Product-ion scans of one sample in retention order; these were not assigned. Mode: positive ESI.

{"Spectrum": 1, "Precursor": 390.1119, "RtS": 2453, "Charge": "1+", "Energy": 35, "peakList": [[307.9526,100.0],[297.9330,90.0],[151.1116,87.9],[321.9326,52.8],[191.0397,33.2],[372.2965,32.2],[133.0438,29.5],[374.7873,26.2],[344.1788,18.8],[135.1401,18.1]]}

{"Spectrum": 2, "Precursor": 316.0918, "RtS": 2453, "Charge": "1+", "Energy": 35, "peakList": [[260.9235,100.0],[298.1333,73.9],[273.0842,51.6],[288.1951,45.2],[297.2613,36.9],[272.0943,22.3],[300.2758,18.5],[279.0969,12.9],[298.7773,10.9],[203.1907,10.6]]}

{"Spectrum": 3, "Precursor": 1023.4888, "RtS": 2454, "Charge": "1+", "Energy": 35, "peakList": [[966.0944,100.0],[653.7620,85.4],[678.8919,82.3],[891.1027,80.2],[666.0592,63.1],[763.8336,52.0],[791.0051,51.7],[890.3672,45.9],[667.0065,39.0],[897.7203,33.8]]}

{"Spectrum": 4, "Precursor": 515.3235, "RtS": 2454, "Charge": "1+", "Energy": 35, "peakList": [[469.1160,100.0],[501.0517,37.3],[497.0766,8.9],[500.1969,8.6],[424.8947,7.8],[486.4153,6.4],[384.8751,5.3],[381.0395,3.4],[499.2577,3.0],[249.0524,2.4]]}

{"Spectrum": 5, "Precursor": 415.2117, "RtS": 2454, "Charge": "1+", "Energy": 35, "peakList": [[368.8831,100.0],[271.1727,82.8],[295.1128,58.2],[327.1600,56.2],[397.3065,44.2],[276.9985,40.4],[133.0666,28.2],[127.1340,26.5],[406.7005,24.3],[396.3442,20.8]]}

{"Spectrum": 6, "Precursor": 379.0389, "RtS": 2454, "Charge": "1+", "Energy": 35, "peakList": [[310.9593,100.0],[309.9433,33.5]]}

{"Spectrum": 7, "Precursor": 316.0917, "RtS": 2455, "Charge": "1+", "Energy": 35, "peakList": [[260.8293,100.0],[297.3198,74.6],[273.0544,64.9],[308.6939,54.1],[298.3230,53.3],[309.9725,36.7],[287.7551,33.7],[295.1487,30.9],[280.2049,24.4],[279.0978,22.2]]}

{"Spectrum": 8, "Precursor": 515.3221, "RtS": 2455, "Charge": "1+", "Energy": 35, "peakList": [[469.0759,100.0],[501.0963,50.1],[499.9515,13.6],[424.9360,10.8],[496.9958,10.7],[384.9803,6.3],[486.5200,5.9],[425.9297,4.5],[499.0015,4.0],[380.8994,3.8]]}

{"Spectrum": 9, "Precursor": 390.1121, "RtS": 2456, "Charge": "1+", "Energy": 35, "peakList": [[307.9790,100.0],[372.3353,80.9],[165.0479,45.1],[321.9423,35.4],[344.3347,34.6],[371.3331,29.2],[151.1093,24.7],[374.9549,21.1],[345.9771,20.9],[179.1833,20.4]]}

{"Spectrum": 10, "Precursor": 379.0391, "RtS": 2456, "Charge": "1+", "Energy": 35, "peakList": [[310.9683,100.0],[309.9854,34.3]]}

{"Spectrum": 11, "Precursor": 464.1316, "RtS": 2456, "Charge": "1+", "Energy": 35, "peakList": [[195.1089,100.0],[209.0414,75.7],[445.5388,45.5],[446.3152,39.9],[455.0844,35.0],[194.1664,28.7],[449.2184,21.5],[421.1497,18.5],[208.1257,18.0],[210.0336,17.8]]}

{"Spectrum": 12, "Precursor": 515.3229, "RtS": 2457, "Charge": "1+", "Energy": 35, "peakList": [[501.0189,100.0],[469.0562,82.7],[500.0077,21.9],[424.9214,19.5],[497.1290,16.7],[384.8277,10.4],[499.0513,8.5],[425.9919,6.2],[486.5562,5.1],[248.9828,4.5]]}

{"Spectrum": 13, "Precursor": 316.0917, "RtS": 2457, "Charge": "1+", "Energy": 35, "peakList": [[261.0213,100.0],[298.3147,34.2],[301.1295,30.1],[272.9804,25.1],[286.8123,18.2],[307.9943,17.5],[280.1487,15.1],[297.2566,13.1],[287.8767,12.4],[301.7703,12.2]]}

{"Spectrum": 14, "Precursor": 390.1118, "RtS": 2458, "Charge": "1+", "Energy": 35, "peakList": [[307.9652,100.0],[372.4174,50.0],[163.9449,34.1],[380.7929,29.0],[376.0577,27.5],[362.1590,27.3],[343.3949,26.9],[335.1091,24.9],[333.9294,19.8],[318.0333,17.9]]}

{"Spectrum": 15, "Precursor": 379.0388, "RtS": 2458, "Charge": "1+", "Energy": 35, "peakList": [[310.9653,100.0],[309.9691,34.0]]}

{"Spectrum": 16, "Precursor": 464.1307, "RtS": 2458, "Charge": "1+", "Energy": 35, "peakList": [[195.0542,100.0],[209.0933,97.9],[194.0785,70.2],[192.9759,52.1],[445.7087,51.3],[422.6866,38.0],[276.9749,37.3],[208.1562,36.8],[341.3305,33.3],[211.1485,28.6]]}

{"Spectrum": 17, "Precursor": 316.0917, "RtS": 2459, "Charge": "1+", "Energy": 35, "peakList": [[298.3467,100.0],[272.9897,73.4],[260.9948,66.7],[280.3006,50.5],[260.2280,40.1],[242.1454,29.5],[300.2330,26.2],[288.1371,23.1],[214.1764,22.4],[185.9544,20.5]]}

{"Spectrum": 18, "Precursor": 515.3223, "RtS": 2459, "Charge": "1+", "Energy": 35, "peakList": [[500.9875,100.0],[469.0762,32.5],[500.1122,21.6],[424.9396,18.0],[497.0212,16.2],[384.8577,13.2],[425.9908,7.6],[499.1971,6.9],[249.0355,4.6],[498.3073,4.0]]}

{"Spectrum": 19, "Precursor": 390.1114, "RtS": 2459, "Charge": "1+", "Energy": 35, "peakList": [[307.8496,100.0],[372.3652,46.3],[375.0227,45.4],[371.4586,36.6],[346.0638,30.5],[349.0082,22.1],[344.3141,15.2],[376.0064,13.5],[334.3993,12.9],[165.0914,12.7]]}

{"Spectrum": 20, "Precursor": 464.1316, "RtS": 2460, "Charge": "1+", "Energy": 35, "peakList": [[195.2007,100.0],[209.0236,74.8],[445.2968,39.3],[208.0779,24.5],[192.9104,21.9],[446.2956,21.6],[454.4379,13.8],[228.1095,12.9],[196.0606,12.5],[193.9860,12.1]]}

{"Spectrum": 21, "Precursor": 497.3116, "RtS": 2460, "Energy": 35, "peakList": [[335.2907,100.0],[479.1721,29.9],[443.3383,25.8],[261.3255,17.3],[461.3926,16.8],[351.2970,13.8],[369.2652,13.0],[243.2952,10.5],[317.2554,8.1],[333.2713,7.1]]}

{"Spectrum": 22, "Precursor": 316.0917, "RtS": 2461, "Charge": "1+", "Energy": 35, "peakList": [[261.1021,100.0],[298.2284,48.7],[300.0849,19.0],[257.0720,13.3],[185.1504,13.0],[258.0323,10.9],[301.3750,10.7],[237.1872,9.8],[274.8235,9.0],[288.1550,8.9]]}

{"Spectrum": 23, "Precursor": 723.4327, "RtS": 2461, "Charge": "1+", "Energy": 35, "peakList": [[253.2325,100.0],[579.1986,78.7],[271.2424,69.9],[415.2644,29.5],[577.3353,19.6],[397.3376,19.1],[433.1316,17.1],[255.2404,16.8],[379.2334,9.9],[399.2874,9.0]]}

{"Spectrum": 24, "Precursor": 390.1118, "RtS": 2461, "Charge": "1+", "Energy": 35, "peakList": [[307.8978,100.0],[372.3105,56.2],[353.4245,49.9],[164.1261,41.5],[349.1920,34.7],[297.9151,34.5],[358.3384,28.1],[321.9539,27.1],[375.9866,23.4],[375.0174,23.2]]}

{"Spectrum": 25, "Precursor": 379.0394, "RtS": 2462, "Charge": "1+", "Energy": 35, "peakList": [[311.0144,100.0],[310.0128,33.4]]}

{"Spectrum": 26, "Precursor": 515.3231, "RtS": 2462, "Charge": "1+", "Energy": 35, "peakList": [[501.0976,100.0],[499.9907,19.1],[424.8532,17.5],[497.0441,12.7],[469.1038,12.4],[384.9621,10.5],[425.8860,6.2],[499.0002,5.8],[498.1689,5.4],[248.9794,2.7]]}

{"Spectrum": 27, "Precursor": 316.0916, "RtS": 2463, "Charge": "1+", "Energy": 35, "peakList": [[260.9400,100.0],[287.9785,40.8],[245.1542,19.2],[295.1575,18.8],[269.9910,17.7],[289.2596,15.6],[258.1724,14.9],[307.8590,13.5],[274.8656,13.4],[279.0203,11.3]]}

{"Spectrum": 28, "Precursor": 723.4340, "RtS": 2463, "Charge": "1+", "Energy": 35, "peakList": [[253.2924,100.0],[579.2061,80.7],[271.2367,57.4],[415.3007,26.4],[577.3245,23.4],[397.2598,17.8],[433.1282,17.5],[705.1321,10.4],[255.2409,10.2],[379.3849,8.8]]}

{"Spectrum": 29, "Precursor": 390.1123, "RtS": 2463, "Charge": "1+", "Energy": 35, "peakList": [[307.9579,100.0],[375.2155,26.4],[381.0874,26.1],[165.1841,22.8],[361.8254,20.1],[164.1372,19.4],[347.2604,18.0],[348.3976,14.5],[360.9964,14.1],[344.2271,13.2]]}

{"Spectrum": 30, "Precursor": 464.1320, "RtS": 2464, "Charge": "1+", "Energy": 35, "peakList": [[195.1225,100.0],[209.1131,70.6],[446.2094,56.9],[208.1991,28.8],[445.3928,25.3],[448.9028,23.7],[211.0845,18.7],[192.9359,17.1],[210.0198,16.9],[269.1472,15.3]]}

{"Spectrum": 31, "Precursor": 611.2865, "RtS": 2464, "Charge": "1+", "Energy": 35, "peakList": [[398.2302,100.0],[449.2282,92.4],[448.2452,47.6],[397.2144,45.1],[578.2236,30.6],[399.2933,18.7],[450.1783,18.7],[195.0869,14.5],[366.1979,12.0],[437.2416,11.6]]}

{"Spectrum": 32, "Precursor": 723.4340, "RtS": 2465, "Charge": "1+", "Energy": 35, "peakList": [[253.1860,100.0],[579.2807,72.5],[271.2051,61.8],[415.2686,28.6],[397.3771,16.2],[577.5197,16.1],[433.1614,12.0],[255.2575,10.7],[379.3862,10.1],[399.2999,8.4]]}

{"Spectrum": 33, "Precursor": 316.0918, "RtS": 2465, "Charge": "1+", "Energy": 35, "peakList": [[260.9890,100.0],[298.3208,67.9],[280.3082,46.0],[288.1107,43.0],[294.8009,37.1],[270.7549,29.6],[300.2336,26.3],[307.0129,25.3],[301.0843,23.0],[273.2086,18.0]]}

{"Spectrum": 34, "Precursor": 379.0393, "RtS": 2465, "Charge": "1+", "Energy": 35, "peakList": [[310.9581,100.0],[309.9778,34.2]]}

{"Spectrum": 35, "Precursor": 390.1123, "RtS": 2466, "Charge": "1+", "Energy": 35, "peakList": [[308.1044,100.0],[372.2746,51.2],[374.8186,24.7],[344.1500,23.5],[371.3194,23.5],[164.1042,23.2],[165.0775,19.5],[362.3739,18.0],[376.4188,17.7],[349.1081,16.8]]}

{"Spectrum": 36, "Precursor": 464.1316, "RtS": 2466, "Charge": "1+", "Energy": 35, "peakList": [[195.1231,100.0],[209.1400,76.9],[445.3484,55.9],[446.1903,51.2],[208.1195,30.3],[193.0518,28.7],[207.2118,28.0],[227.0521,27.1],[210.9761,25.6],[443.1422,21.9]]}

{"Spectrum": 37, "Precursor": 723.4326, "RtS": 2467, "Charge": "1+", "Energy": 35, "peakList": [[253.2709,100.0],[579.2035,61.8],[271.2453,58.7],[397.2529,20.0],[415.3497,18.8],[577.3242,14.9],[379.3018,13.0],[433.2404,12.1],[283.2099,9.6],[399.2238,9.0]]}

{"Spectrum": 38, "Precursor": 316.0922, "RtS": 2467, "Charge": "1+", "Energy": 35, "peakList": [[261.0052,100.0],[273.1422,28.7],[298.3594,21.9],[255.0523,19.6],[269.1136,16.0],[275.2531,14.6],[239.0052,13.7],[274.1906,13.4],[244.9192,13.4],[276.9831,11.8]]}

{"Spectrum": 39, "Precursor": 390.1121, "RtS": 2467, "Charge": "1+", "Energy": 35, "peakList": [[308.0002,100.0],[372.3052,93.9],[371.3452,37.1],[349.1623,35.4],[343.0619,24.1],[375.9963,23.7],[374.9991,22.8],[164.1497,17.4],[279.9706,16.6],[344.0913,16.1]]}

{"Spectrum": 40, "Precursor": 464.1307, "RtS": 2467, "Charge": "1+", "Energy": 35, "peakList": [[195.1124,100.0],[209.1423,55.8],[446.2268,37.1],[194.0473,27.5],[422.9633,18.5],[193.0157,17.2],[445.2367,17.2],[418.2901,16.0],[208.1820,15.8],[210.9884,13.6]]}

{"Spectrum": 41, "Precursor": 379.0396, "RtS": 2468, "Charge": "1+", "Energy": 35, "peakList": [[310.9705,100.0],[309.9707,31.5]]}

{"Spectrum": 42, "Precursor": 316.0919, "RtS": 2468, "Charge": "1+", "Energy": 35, "peakList": [[298.3177,100.0],[260.7224,34.9],[308.1147,29.0],[288.0878,24.6],[255.9470,11.6],[178.1655,11.5],[280.3130,9.9],[309.1305,8.7],[299.9944,8.6],[258.0224,8.3]]}

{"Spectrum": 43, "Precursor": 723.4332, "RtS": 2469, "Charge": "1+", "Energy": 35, "peakList": [[253.1867,100.0],[579.3113,76.3],[271.1937,69.2],[415.3163,27.4],[577.2631,27.2],[397.3939,16.1],[379.3419,13.6],[399.3156,13.3],[433.2600,12.0],[255.2087,11.3]]}

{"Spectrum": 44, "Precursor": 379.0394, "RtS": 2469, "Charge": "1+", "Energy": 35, "peakList": [[310.9583,100.0],[309.9655,35.3]]}

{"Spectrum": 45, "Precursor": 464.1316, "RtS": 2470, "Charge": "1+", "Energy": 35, "peakList": [[195.1188,100.0],[209.0758,61.3],[194.2107,44.1],[208.1586,30.4],[445.2325,24.4],[226.9801,20.1],[446.1503,19.0],[192.9766,16.5],[207.0518,15.5],[282.7552,13.8]]}

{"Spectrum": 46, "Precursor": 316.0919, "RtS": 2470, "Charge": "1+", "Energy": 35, "peakList": [[261.0167,100.0],[297.3125,66.5],[273.1875,51.6],[298.3416,43.6],[274.1760,22.1],[294.2043,18.9],[292.9597,18.6],[290.1491,12.4],[244.8858,11.5],[249.1773,11.4]]}

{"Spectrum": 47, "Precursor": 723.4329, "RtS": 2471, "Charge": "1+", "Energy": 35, "peakList": [[253.2545,100.0],[579.2720,69.4],[271.2302,61.8],[577.3029,20.3],[415.3373,19.0],[397.3105,13.1],[255.2537,10.7],[433.1420,10.7],[399.3085,9.9],[283.3014,9.8]]}

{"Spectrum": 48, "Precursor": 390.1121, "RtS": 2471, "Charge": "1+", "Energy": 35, "peakList": [[308.0200,100.0],[372.3281,83.6],[375.2061,66.1],[165.0517,48.0],[164.0809,40.2],[371.2987,37.7],[334.8202,29.4],[343.3553,29.1],[269.7859,27.8],[358.1466,25.6]]}

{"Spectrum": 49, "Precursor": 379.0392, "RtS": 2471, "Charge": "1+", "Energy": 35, "peakList": [[311.0303,100.0],[310.1041,37.8]]}

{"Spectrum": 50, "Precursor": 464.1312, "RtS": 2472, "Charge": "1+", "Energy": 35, "peakList": [[195.0883,100.0],[209.0446,98.2],[208.2411,64.7],[192.9836,41.9],[446.4338,41.8],[445.3837,33.8],[196.0491,31.8],[194.1597,29.1],[324.1646,25.2],[418.1698,21.2]]}

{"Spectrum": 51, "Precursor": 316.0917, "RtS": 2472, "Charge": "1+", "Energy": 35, "peakList": [[261.0771,100.0],[260.3257,81.1],[287.1796,77.8],[300.7076,74.6],[273.0862,64.5],[306.8653,29.0],[274.1806,25.6],[178.1844,24.1],[288.2014,23.8],[264.9712,21.7]]}

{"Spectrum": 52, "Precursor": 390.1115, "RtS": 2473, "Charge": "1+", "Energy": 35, "peakList": [[308.0551,100.0],[372.2606,61.9],[163.8396,28.3],[349.1846,25.6],[333.9668,19.4],[346.1084,18.8],[321.9759,18.0],[251.2756,16.9],[327.2368,14.6],[165.1448,14.0]]}

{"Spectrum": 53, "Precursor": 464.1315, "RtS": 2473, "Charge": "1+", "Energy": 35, "peakList": [[209.0378,100.0],[195.0601,83.5],[446.3601,59.7],[445.5040,50.2],[194.0563,33.7],[208.0981,30.8],[226.9903,26.6],[193.0979,26.2],[422.6879,21.1],[196.0003,18.2]]}

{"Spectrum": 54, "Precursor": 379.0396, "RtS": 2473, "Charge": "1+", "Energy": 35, "peakList": [[310.9044,100.0],[309.9052,30.3]]}

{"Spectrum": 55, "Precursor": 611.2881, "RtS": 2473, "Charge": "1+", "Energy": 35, "peakList": [[398.2215,100.0],[449.2010,93.0],[448.1906,42.7],[397.2269,38.8],[578.2746,30.4],[450.1968,18.5],[399.2721,15.9],[195.0517,14.9],[366.2131,12.5],[437.2358,11.4]]}

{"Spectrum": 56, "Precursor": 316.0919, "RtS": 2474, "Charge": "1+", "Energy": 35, "peakList": [[297.2718,100.0],[260.9914,73.0],[273.1183,52.6],[298.0256,37.7],[288.3467,24.2],[308.1248,23.2],[306.9562,21.0],[250.1945,20.6],[292.7731,13.8],[312.6928,13.0]]}

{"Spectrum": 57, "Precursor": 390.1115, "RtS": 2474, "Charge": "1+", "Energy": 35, "peakList": [[372.3018,100.0],[371.3097,50.3],[308.0078,44.8],[381.1324,39.6],[362.0499,35.3],[374.9658,31.4],[375.9225,28.7],[321.9362,25.8],[368.1305,19.9],[307.2161,19.7]]}

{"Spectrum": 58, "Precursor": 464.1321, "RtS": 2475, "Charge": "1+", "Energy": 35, "peakList": [[209.0664,100.0],[195.2004,64.9],[445.3780,34.5],[446.1017,28.8],[455.3220,22.9],[193.0382,22.1],[418.1910,20.3],[211.0289,19.9],[210.0130,19.0],[423.0183,18.7]]}

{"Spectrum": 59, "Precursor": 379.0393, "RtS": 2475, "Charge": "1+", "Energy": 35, "peakList": [[310.9977,100.0],[309.9797,31.3]]}

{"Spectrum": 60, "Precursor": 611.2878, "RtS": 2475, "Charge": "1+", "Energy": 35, "peakList": [[449.2296,100.0],[398.2990,93.8],[397.2867,47.2],[448.2148,38.9],[578.2440,28.8],[450.2172,23.3],[399.3345,21.9],[437.2542,15.2],[195.0627,14.9],[366.2708,12.8]]}

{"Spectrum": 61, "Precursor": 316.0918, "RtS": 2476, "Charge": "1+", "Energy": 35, "peakList": [[297.3369,100.0],[261.1079,91.1],[273.0818,57.4],[274.9026,35.8],[253.0758,17.1],[260.1173,16.8],[306.8989,16.8],[248.9205,16.4],[106.1166,15.5],[286.9225,14.8]]}

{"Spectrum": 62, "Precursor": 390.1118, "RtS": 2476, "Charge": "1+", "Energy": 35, "peakList": [[307.9378,100.0],[371.3538,92.7],[372.2402,86.8],[321.8669,58.5],[380.9899,47.3],[165.1604,46.1],[375.0083,39.4],[346.1267,37.9],[163.9556,28.4],[349.3142,27.4]]}

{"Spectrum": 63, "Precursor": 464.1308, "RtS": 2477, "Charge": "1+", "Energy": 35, "peakList": [[195.1538,100.0],[209.0985,66.5],[446.1851,54.2],[208.0031,36.6],[194.1213,27.9],[445.4136,26.3],[455.0214,18.9],[192.8919,18.2],[417.9992,14.1],[423.0058,13.9]]}

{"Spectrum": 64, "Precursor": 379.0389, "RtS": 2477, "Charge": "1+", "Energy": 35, "peakList": [[310.9427,100.0],[309.9935,32.8]]}

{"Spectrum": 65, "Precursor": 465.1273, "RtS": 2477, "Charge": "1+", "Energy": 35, "peakList": [[446.4224,100.0],[447.2364,93.1],[456.3665,82.6],[195.1293,78.1],[209.0244,63.7],[423.8634,57.1],[449.1400,56.2],[418.9773,46.6],[415.1422,42.1],[455.6840,29.1]]}

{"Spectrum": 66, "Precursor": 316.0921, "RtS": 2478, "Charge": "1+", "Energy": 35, "peakList": [[260.9940,100.0],[295.9544,44.8],[273.2479,31.0],[307.1832,17.5],[258.1289,14.5],[185.1445,10.5],[301.2110,9.3],[300.0090,8.0],[287.7822,7.8],[148.1409,6.9]]}

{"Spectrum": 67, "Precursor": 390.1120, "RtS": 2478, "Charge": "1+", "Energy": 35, "peakList": [[308.0161,100.0],[371.2505,55.5],[372.2931,49.8],[362.3065,39.0],[374.9632,27.7],[346.3528,22.5],[354.1221,10.9],[342.2994,9.7],[331.3089,8.6],[353.2066,8.6]]}

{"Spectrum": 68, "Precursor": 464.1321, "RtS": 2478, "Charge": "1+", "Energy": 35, "peakList": [[195.0759,100.0],[209.1154,62.5],[446.3120,37.5],[193.0733,24.1],[208.0400,21.6],[420.0985,15.9],[422.8205,15.1],[404.2423,12.6],[209.9362,11.5],[448.9651,9.5]]}

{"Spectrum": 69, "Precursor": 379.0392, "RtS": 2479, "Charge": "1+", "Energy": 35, "peakList": [[310.9660,100.0],[309.9817,33.1]]}

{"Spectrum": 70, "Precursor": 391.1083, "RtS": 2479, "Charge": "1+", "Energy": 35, "peakList": [[373.3755,100.0],[376.0249,98.6],[355.1619,69.4],[309.7663,44.7],[375.0476,44.6],[381.8525,37.5],[346.1894,36.5],[363.4346,32.8],[307.2949,29.2],[308.8055,26.5]]}

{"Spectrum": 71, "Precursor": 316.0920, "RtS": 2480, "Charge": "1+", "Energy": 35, "peakList": [[297.3493,100.0],[261.0052,83.9],[298.2917,70.9],[273.0399,49.6],[274.2380,43.9],[288.3209,40.3],[307.2749,40.2],[284.3277,33.1],[303.8189,19.0],[258.8651,15.6]]}

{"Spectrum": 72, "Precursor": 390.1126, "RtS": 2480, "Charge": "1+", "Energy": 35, "peakList": [[307.8671,100.0],[372.3712,73.2],[321.9368,59.1],[375.0635,45.5],[327.3167,38.0],[362.4250,35.1],[373.3441,34.9],[348.9647,33.6],[375.9817,32.1],[344.0555,28.8]]}

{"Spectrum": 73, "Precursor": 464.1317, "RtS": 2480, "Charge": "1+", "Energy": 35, "peakList": [[195.0194,100.0],[209.1630,84.0],[446.1857,75.8],[194.2010,36.5],[193.0432,27.1],[445.2372,21.2],[371.7687,14.3],[418.2912,14.1],[409.2036,13.2],[210.1403,11.9]]}

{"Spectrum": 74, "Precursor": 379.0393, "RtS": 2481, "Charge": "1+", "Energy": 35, "peakList": [[311.0074,100.0],[310.0077,30.3]]}

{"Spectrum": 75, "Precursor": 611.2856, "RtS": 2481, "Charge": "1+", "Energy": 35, "peakList": [[398.2845,100.0],[449.2352,98.8],[448.1975,46.3],[397.2422,45.5],[578.3395,26.3],[450.1808,19.6],[399.2993,18.6],[366.3118,13.8],[195.1181,13.4],[579.3055,12.0]]}

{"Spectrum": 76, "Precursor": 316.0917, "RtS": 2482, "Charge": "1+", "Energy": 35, "peakList": [[298.3068,100.0],[261.0071,76.8],[273.1675,45.4],[307.8292,45.3],[189.0802,26.6],[287.9096,22.4],[300.3438,15.6],[295.9167,15.3],[270.1333,14.7],[249.9614,11.8]]}

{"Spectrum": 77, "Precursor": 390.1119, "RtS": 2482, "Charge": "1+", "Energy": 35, "peakList": [[307.9353,100.0],[371.2222,54.0],[322.0721,49.4],[372.1107,45.0],[376.1718,25.7],[254.9856,25.3],[309.2422,24.0],[348.1139,22.7],[346.6742,21.5],[362.1618,18.3]]}

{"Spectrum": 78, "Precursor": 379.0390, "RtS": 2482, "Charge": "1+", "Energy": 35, "peakList": [[311.0062,100.0],[310.0161,30.3]]}

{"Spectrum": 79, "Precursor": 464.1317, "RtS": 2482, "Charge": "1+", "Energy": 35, "peakList": [[195.1854,100.0],[209.0787,44.1],[446.5368,36.6],[211.1479,27.6],[423.1565,23.3],[194.0962,22.4],[208.1442,19.6],[196.0858,17.8],[428.2525,15.4],[193.1980,15.3]]}

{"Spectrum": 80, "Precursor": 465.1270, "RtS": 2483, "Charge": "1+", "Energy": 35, "peakList": [[446.3972,100.0],[447.2535,95.3],[423.6837,64.0],[334.8687,48.1],[195.1942,36.9],[415.3200,24.5],[428.9945,23.7],[196.0689,20.8],[355.0209,20.4],[450.0814,19.0]]}

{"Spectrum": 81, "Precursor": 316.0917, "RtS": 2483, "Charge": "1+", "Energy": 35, "peakList": [[261.0153,100.0],[300.2105,52.9],[272.9672,48.9],[288.1497,46.5],[264.7166,24.1],[304.1314,24.1],[228.1868,22.1],[273.7600,21.9],[278.9785,19.0],[287.0392,18.2]]}

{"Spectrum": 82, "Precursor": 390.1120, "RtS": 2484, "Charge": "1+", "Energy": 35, "peakList": [[308.1317,100.0],[371.3124,70.6],[372.2580,30.9],[344.1089,20.7],[354.0874,19.6],[321.9622,17.4],[165.1889,14.1],[345.8115,13.1],[227.1084,12.2],[376.0970,11.0]]}

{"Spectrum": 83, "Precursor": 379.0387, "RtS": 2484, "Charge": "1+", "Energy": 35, "peakList": [[310.9756,100.0],[309.9967,34.5]]}

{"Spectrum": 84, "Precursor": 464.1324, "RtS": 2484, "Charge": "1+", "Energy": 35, "peakList": [[209.1402,100.0],[195.0849,82.0],[446.2848,46.6],[194.1629,36.1],[193.0192,25.4],[445.3700,24.0],[208.2415,20.8],[421.0312,16.3],[211.0266,15.0],[417.4504,14.6]]}

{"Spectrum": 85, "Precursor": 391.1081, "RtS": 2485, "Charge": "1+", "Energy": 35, "peakList": [[372.2645,100.0],[373.2009,92.3],[345.0980,52.1],[376.0376,41.6],[370.0602,35.8],[382.1024,34.4],[341.3562,27.4],[374.1465,26.1],[346.8574,24.5],[366.0550,24.3]]}

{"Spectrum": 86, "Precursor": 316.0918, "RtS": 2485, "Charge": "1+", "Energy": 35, "peakList": [[297.3643,100.0],[261.0061,59.3],[273.1125,31.9],[283.1533,16.6],[301.1161,16.0],[274.9735,15.5],[285.7790,11.2],[292.7579,11.1],[300.1115,10.8],[224.2707,9.9]]}

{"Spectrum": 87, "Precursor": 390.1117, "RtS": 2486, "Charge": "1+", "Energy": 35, "peakList": [[307.9482,100.0],[372.2019,45.0],[374.9496,44.4],[376.1243,31.6],[371.2876,28.8],[344.1326,23.1],[362.2157,15.9],[164.0122,15.6],[353.1877,14.3],[348.2245,14.2]]}

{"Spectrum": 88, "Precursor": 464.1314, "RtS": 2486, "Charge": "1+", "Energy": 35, "peakList": [[195.0627,100.0],[209.0079,70.1],[446.2939,39.0],[445.5061,27.1],[211.1642,25.1],[193.0832,23.2],[194.0909,22.4],[208.1076,18.9],[210.0158,16.0],[371.9604,15.8]]}

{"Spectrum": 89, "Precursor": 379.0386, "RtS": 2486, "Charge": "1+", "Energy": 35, "peakList": [[310.9438,100.0],[309.9733,33.3]]}

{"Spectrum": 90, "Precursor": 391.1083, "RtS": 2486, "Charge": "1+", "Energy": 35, "peakList": [[372.2431,100.0],[373.2124,84.4],[345.0201,76.3],[375.0100,75.7],[341.1537,61.4],[355.3489,49.1],[359.2083,46.0],[323.2937,40.1],[300.7320,38.8],[365.9489,38.6]]}

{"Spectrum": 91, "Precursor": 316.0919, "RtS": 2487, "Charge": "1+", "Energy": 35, "peakList": [[261.0943,100.0],[273.2306,35.7],[279.1929,20.0],[260.1265,19.5],[288.3285,15.1],[219.2117,10.9],[172.0695,10.2],[291.0746,10.1],[241.9783,9.7],[300.1918,9.1]]}

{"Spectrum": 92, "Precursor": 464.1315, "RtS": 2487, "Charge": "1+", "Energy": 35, "peakList": [[195.0165,100.0],[209.1378,99.2],[446.3597,48.3],[445.4381,40.0],[208.2151,36.7],[450.5107,23.0],[423.0053,20.6],[207.1706,19.8],[193.0901,18.3],[197.0453,16.2]]}

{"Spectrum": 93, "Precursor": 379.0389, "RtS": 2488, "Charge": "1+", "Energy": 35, "peakList": [[310.9816,100.0],[309.9889,34.7]]}

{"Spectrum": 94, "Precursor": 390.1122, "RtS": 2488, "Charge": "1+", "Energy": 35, "peakList": [[308.1153,100.0],[372.3913,96.8],[165.1233,59.3],[333.1867,54.5],[371.3912,40.5],[381.0412,33.2],[343.2079,29.6],[374.9529,29.3],[348.3527,26.1],[369.3503,24.0]]}

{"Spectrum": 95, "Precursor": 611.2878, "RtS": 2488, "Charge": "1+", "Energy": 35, "peakList": [[449.2118,100.0],[398.2676,94.8],[448.1984,39.8],[397.3015,35.3],[578.2202,30.1],[399.2586,18.3],[450.2872,18.2],[437.1774,14.7],[195.1741,13.7],[369.2236,11.3]]}

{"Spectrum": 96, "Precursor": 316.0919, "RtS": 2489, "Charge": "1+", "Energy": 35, "peakList": [[261.0037,100.0],[273.1128,35.5],[308.1333,31.5],[306.9249,29.7],[244.2752,24.9],[289.2573,24.1],[279.1965,21.3],[217.1325,20.5],[270.2941,20.4],[300.1060,19.3]]}

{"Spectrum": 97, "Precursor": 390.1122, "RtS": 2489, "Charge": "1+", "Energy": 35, "peakList": [[308.0181,100.0],[372.4615,46.6],[362.0053,34.6],[164.0804,28.0],[375.1374,27.8],[347.2064,25.9],[348.7518,24.6],[322.0206,21.7],[371.8407,20.3],[316.1255,17.4]]}

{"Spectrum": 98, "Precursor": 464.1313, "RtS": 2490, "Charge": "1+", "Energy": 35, "peakList": [[209.0707,100.0],[195.1489,69.9],[446.2558,54.2],[193.1429,48.5],[445.5321,45.0],[448.7448,25.9],[196.0186,19.9],[194.1923,19.3],[208.1710,19.1],[210.9980,18.2]]}

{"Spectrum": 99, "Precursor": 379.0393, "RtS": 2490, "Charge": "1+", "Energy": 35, "peakList": [[311.0090,100.0],[310.0070,30.5]]}

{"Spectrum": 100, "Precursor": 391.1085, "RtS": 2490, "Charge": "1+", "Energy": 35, "peakList": [[373.3546,100.0],[372.2874,79.1],[376.0174,69.7],[374.9927,35.2],[377.1248,29.2],[165.1666,25.1],[354.8812,24.8],[381.7060,22.2],[361.3678,20.1],[374.1890,19.0]]}

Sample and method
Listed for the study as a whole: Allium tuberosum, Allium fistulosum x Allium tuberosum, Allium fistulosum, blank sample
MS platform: LTQ-FT (Thermo Fisher Scientific)
Run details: tissue: leaf; cultivar: Nissatonegi; organism: Allium fistulosum
Project: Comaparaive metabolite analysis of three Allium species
